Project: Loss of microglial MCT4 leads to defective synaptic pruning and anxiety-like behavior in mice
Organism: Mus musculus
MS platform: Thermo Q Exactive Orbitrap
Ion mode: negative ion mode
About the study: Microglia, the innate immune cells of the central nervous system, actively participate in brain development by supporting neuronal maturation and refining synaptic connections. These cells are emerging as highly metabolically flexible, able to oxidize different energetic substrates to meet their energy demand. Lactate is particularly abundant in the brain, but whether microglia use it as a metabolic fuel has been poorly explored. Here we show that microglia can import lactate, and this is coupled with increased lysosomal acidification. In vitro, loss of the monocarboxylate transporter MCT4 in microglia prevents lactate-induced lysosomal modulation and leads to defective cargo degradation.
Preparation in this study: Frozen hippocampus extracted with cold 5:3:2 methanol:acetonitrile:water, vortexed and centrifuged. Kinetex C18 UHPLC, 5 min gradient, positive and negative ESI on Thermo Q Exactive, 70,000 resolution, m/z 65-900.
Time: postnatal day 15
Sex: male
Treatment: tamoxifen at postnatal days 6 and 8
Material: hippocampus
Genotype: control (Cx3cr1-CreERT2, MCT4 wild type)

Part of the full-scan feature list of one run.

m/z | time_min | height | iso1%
121.028 | 1.81 | 3.5e5 | -
443.141 | 1.81 | 3.1e5 | 25
242.176 | 1.81 | 2.2e5 | -
359.065 | 1.81 | 1.1e5 | 15
201.025 | 1.82 | 1.5e5 | -
217.002 | 1.83 | 2.2e6 | 6
202.987 | 1.83 | 1.8e6 | 5
235.973 | 1.83 | 1.8e6 | 6
234.975 | 1.83 | 1.7e6 | 5
188.971 | 1.83 | 1.2e6 | 4
174.955 | 1.83 | 7.5e5 | 2
177.967 | 1.83 | 6.3e5 | 4
221.957 | 1.83 | 5.7e5 | 4
220.960 | 1.83 | 4.5e5 | 5
342.000 | 1.83 | 2.6e5 | -
341.002 | 1.83 | 2.1e5 | -
207.942 | 1.83 | 2.0e5 | -
356.016 | 1.83 | 2.0e5 | -
355.018 | 1.83 | 1.9e5 | -
163.951 | 1.83 | 1.6e5 | -
206.944 | 1.83 | 1.4e5 | -
160.938 | 1.83 | 1.4e5 | -
324.044 | 1.83 | 1.2e5 | 9
342.998 | 1.83 | 9.8e4 | 24
338.060 | 1.83 | 1.8e5 | 13
240.080 | 1.84 | 3.2e5 | -
129.091 | 1.84 | 1.2e5 | -
221.121 | 1.85 | 7.7e6 | 8
207.105 | 1.85 | 1.4e6 | 7
116.927 | 1.85 | 8.9e5 | -
165.040 | 1.85 | 2.3e5 | -
265.148 | 1.86 | 2.5e6 | 12
297.153 | 1.86 | 1.5e6 | 16
619.288 | 1.86 | 1.1e5 | -
568.267 | 1.86 | 1.1e5 | 29
311.168 | 1.88 | 3.5e6 | 18
123.901 | 1.88 | 1.4e5 | -
309.174 | 1.89 | 3.7e5 | 14
597.304 | 1.89 | 9.8e4 | -
237.098 | 1.90 | 2.2e5 | 6
353.200 | 1.90 | 2.0e5 | 18
283.104 | 1.90 | 1.3e5 | -
297.119 | 1.90 | 9.7e4 | -
325.184 | 1.91 | 2.4e6 | 19
293.178 | 1.91 | 9.2e5 | 11
339.200 | 1.92 | 1.2e6 | 21
158.060 | 1.95 | 1.6e5 | 9
916.471 | 1.95 | 9.9e4 | 89
917.478 | 1.96 | 2.1e5 | 77
351.203 | 1.97 | 2.9e5 | 19
143.106 | 1.97 | 1.8e5 | 10
239.059 | 2.02 | 3.2e5 | -
365.164 | 2.04 | 1.8e5 | -
157.122 | 2.06 | 3.0e5 | 9
106.040 | 2.13 | 7.7e5 | -
453.271 | 2.13 | 1.3e5 | -
171.138 | 2.14 | 1.4e5 | 11
365.218 | 2.17 | 4.5e5 | 20
467.286 | 2.17 | 3.3e5 | 31
305.197 | 2.17 | 3.0e5 | 12
130.040 | 2.17 | 1.2e5 | 7
132.055 | 2.17 | 1.1e5 | 7
120.055 | 2.17 | 1.0e5 | 6
106.040 | 2.18 | 1.8e6 | 5
83.023 | 2.18 | 4.1e5 | 3
90.008 | 2.18 | 3.2e5 | 3
92.024 | 2.18 | 2.6e5 | 3
131.035 | 2.18 | 2.0e5 | 6
93.008 | 2.18 | 1.9e5 | -
107.035 | 2.18 | 1.9e5 | 4
108.019 | 2.18 | 1.9e5 | -
120.019 | 2.18 | 1.7e5 | 5
122.035 | 2.18 | 1.7e5 | 4
99.018 | 2.18 | 1.4e5 | -
124.014 | 2.18 | 1.4e5 | 4
147.030 | 2.18 | 1.4e5 | -
100.998 | 2.18 | 1.3e5 | -
91.029 | 2.18 | 1.3e5 | 6
116.024 | 2.18 | 1.2e5 | 6
145.051 | 2.18 | 1.2e5 | 9
117.019 | 2.18 | 1.0e5 | -
118.003 | 2.18 | 1.0e5 | -
109.039 | 2.18 | 9.9e4 | -
133.051 | 2.18 | 9.7e4 | -
165.040 | 2.24 | 1.0e5 | -
883.534 | 2.26 | 1.0e5 | 49
205.159 | 2.28 | 3.4e5 | -
199.169 | 2.32 | 2.4e5 | -
106.040 | 2.33 | 1.4e6 | -
375.293 | 2.37 | 1.5e6 | 24
443.242 | 2.37 | 2.0e5 | 24
327.233 | 2.46 | 3.1e6 | 25
657.528 | 2.46 | 1.2e5 | -
106.040 | 2.50 | 1.4e6 | -
885.549 | 2.50 | 1.5e5 | 57
303.232 | 2.56 | 6.3e6 | 22
227.201 | 2.56 | 9.9e5 | 15
633.528 | 2.56 | 2.2e5 | 49
339.209 | 2.56 | 1.0e5 | 20
134.893 | 2.60 | 5.4e5 | -
136.890 | 2.60 | 1.8e5 | -
746.513 | 2.60 | 9.7e4 | -
253.217 | 2.61 | 1.1e6 | 17
92.024 | 2.61 | 1.4e5 | -
90.008 | 2.61 | 1.3e5 | -
279.233 | 2.66 | 9.0e5 | 20
329.248 | 2.66 | 2.0e5 | 23
241.217 | 2.67 | 1.3e5 | 19
305.248 | 2.73 | 3.4e5 | 22
241.217 | 2.73 | 2.5e5 | 17
106.040 | 2.78 | 9.5e5 | -
106.040 | 2.80 | 1.6e6 | -
331.264 | 2.82 | 4.6e5 | 22
305.248 | 2.82 | 2.3e5 | 20
108.019 | 2.85 | 9.9e4 | -
389.309 | 2.87 | 6.7e6 | 28
83.023 | 2.90 | 3.2e5 | -
90.008 | 2.91 | 1.9e5 | -
93.008 | 2.91 | 9.9e4 | -
255.232 | 2.94 | 9.6e6 | 17
585.528 | 2.94 | 5.1e5 | 43
351.220 | 2.94 | 1.4e5 | 18
106.040 | 2.95 | 2.0e6 | -
281.248 | 2.98 | 6.0e6 | 20
611.543 | 2.98 | 3.1e5 | 47
134.893 | 2.98 | 2.3e5 | -
307.264 | 3.03 | 1.7e5 | 21
391.315 | 3.08 | 1.7e5 | -
83.023 | 3.08 | 4.6e5 | -
92.024 | 3.08 | 2.0e5 | -
120.055 | 3.08 | 1.1e5 | -
106.039 | 3.21 | 4.3e6 | -
122.035 | 3.21 | 2.0e5 | 5
116.024 | 3.21 | 1.3e5 | 8
134.035 | 3.21 | 1.2e5 | 6
141.019 | 3.21 | 1.2e5 | 7
117.019 | 3.21 | 1.1e5 | -
83.023 | 3.27 | 6.9e5 | -
90.008 | 3.27 | 3.1e5 | -
118.040 | 3.27 | 1.3e5 | -
131.035 | 3.43 | 4.7e5 | 5
120.019 | 3.43 | 2.0e5 | -
108.019 | 3.43 | 1.8e5 | 4
93.008 | 3.43 | 1.6e5 | -
124.014 | 3.43 | 1.4e5 | -
99.018 | 3.43 | 1.4e5 | -
106.039 | 3.46 | 4.7e6 | -
283.264 | 3.48 | 3.5e6 | 20
613.559 | 3.48 | 1.6e5 | 43
147.030 | 3.50 | 1.9e5 | -
141.019 | 3.50 | 1.4e5 | -
83.023 | 3.51 | 6.9e5 | -
90.008 | 3.51 | 3.3e5 | -
116.927 | 3.54 | 1.9e6 | -
365.264 | 3.54 | 7.3e5 | 23
509.361 | 3.54 | 3.3e5 | 35
265.148 | 3.54 | 1.2e5 | -
311.168 | 3.54 | 1.0e5 | 19
106.039 | 3.59 | 4.6e6 | -
106.039 | 3.65 | 5.2e6 | -
107.035 | 3.65 | 6.0e5 | -
145.051 | 3.65 | 3.5e5 | -
130.040 | 3.65 | 3.1e5 | -
133.051 | 3.65 | 2.6e5 | -
120.055 | 3.65 | 2.4e5 | -
157.051 | 3.65 | 2.0e5 | -
121.050 | 3.65 | 1.8e5 | 5
141.019 | 3.65 | 1.4e5 | -
147.066 | 3.65 | 1.2e5 | 9
171.066 | 3.65 | 1.0e5 | 10
172.062 | 3.65 | 1.0e5 | -
116.927 | 3.67 | 2.9e6 | -
117.927 | 3.67 | 4.0e5 | -
83.023 | 3.71 | 8.0e5 | 3
92.024 | 3.71 | 3.5e5 | -
107.043 | 3.71 | 3.4e5 | -
132.055 | 3.71 | 2.4e5 | -
91.029 | 3.71 | 1.7e5 | -
109.039 | 3.71 | 1.4e5 | -
124.050 | 3.71 | 1.1e5 | -
117.927 | 3.72 | 7.2e5 | -
116.927 | 3.74 | 1.1e7 | 0
533.406 | 3.74 | 5.6e5 | 34
135.944 | 3.74 | 4.3e5 | -
114.933 | 3.74 | 4.2e5 | -
137.939 | 3.74 | 1.9e5 | -
255.233 | 3.74 | 1.8e5 | 15
305.197 | 3.74 | 1.7e5 | 15
701.594 | 3.74 | 1.7e5 | 52
159.065 | 3.74 | 1.6e5 | 8
281.248 | 3.74 | 1.4e5 | 20
790.537 | 3.74 | 1.1e5 | 49
722.513 | 3.74 | 1.1e5 | 44
341.174 | 3.74 | 1.1e5 | -
173.044 | 3.74 | 1.0e5 | -
201.076 | 3.74 | 9.8e4 | -
375.293 | 3.74 | 8.0e5 | 22
128.034 | 3.74 | 7.4e5 | -
840.576 | 3.74 | 7.3e5 | 47
221.121 | 3.74 | 6.7e5 | 7
